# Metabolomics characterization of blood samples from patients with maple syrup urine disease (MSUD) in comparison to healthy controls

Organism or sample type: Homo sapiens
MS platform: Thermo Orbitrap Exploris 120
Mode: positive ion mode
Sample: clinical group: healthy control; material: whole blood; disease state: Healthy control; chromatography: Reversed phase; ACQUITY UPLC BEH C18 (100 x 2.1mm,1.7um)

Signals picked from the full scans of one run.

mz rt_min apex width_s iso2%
134.5340 0.94 3.1e5 3 -
152.0318 0.94 2.8e5 2 -
143.5392 0.94 1.4e5 4 -
190.0822 0.94 1.4e5 2 -
460.0876 0.94 1.4e5 3 -
217.1183 0.94 1.1e5 7 -
259.0925 0.94 1.1e6 2 -
396.0089 0.94 1.3e5 3 -
619.1226 0.95 1.6e5 4 -
187.0713 0.95 1.3e5 4 -
229.9747 0.95 1.2e5 2 -
248.1493 0.95 1.0e6 2 -
379.1282 0.95 7.4e5 3 -
84.0445 0.95 4.6e5 4 -
475.0520 0.95 3.4e5 4 -
73.2748 0.95 1.8e5 8 -
293.0802 0.95 1.3e5 5 -
231.9750 0.95 1.3e5 2 -
201.1597 0.95 1.3e5 3 -
425.2146 0.95 1.2e5 10 -
246.9773 0.95 1.1e5 3 -
148.0968 0.96 4.8e5 2 -
114.0551 0.96 2.2e5 4 -
232.0128 0.96 1.8e5 3 -
132.0656 0.96 1.7e5 5 -
302.0193 0.96 1.3e5 6 -
190.1438 0.96 1.1e5 2 -
322.9928 0.96 4.3e5 9 -
162.0761 0.96 3.4e5 3 -
162.0583 0.96 1.1e5 3 -
383.9831 0.96 1.1e5 6 -
204.0889 0.96 1.1e5 2 -
341.0034 0.97 2.8e5 10 -
381.9861 0.97 2.7e5 6 -
367.9913 0.97 2.2e5 5 -
638.1004 0.97 1.6e5 6 -
187.0002 0.97 1.0e5 8 -
74.0964 0.97 1.4e6 12 -
351.0589 0.97 3.0e5 3 -
288.9486 0.97 2.1e5 7 -
